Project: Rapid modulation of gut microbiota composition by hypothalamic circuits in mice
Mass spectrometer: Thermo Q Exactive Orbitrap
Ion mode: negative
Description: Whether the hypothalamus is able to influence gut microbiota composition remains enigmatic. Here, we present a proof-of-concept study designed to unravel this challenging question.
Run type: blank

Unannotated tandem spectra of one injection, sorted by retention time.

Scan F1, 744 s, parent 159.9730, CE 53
51.8957	65
61.9883	999
91.9890	70
91.9939	64

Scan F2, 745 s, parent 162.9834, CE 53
57.7943	498
61.9885	999
79.5028	533
91.9909	648
96.7336	628
118.9942	561
148.6122	533

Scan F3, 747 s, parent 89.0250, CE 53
53.5145	60
63.9684	57
66.8693	60
89.0250	999

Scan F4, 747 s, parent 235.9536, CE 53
61.9883	999

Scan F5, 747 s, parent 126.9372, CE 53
82.9466	999
91.9919	128
98.0800	70

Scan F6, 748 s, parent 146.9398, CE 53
61.9884	999

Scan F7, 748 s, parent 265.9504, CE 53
54.7364	98
61.9883	999
70.5170	112
102.1639	109
115.7047	92
172.7781	97
183.5076	115
206.3854	100
211.9396	115

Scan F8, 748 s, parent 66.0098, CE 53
58.7509	26
63.0552	27
66.0098	999

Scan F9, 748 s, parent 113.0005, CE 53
68.9958	999

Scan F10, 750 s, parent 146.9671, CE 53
61.9884	999

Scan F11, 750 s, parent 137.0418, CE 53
74.0240	163
91.9895	95
92.0483	999
93.0354	153
106.9123	67
119.0185	225
119.0310	92
137.0423	624

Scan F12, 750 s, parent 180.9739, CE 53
53.2910	357
58.7753	391
64.3604	385
83.0260	999
112.9875	835
135.9781	408
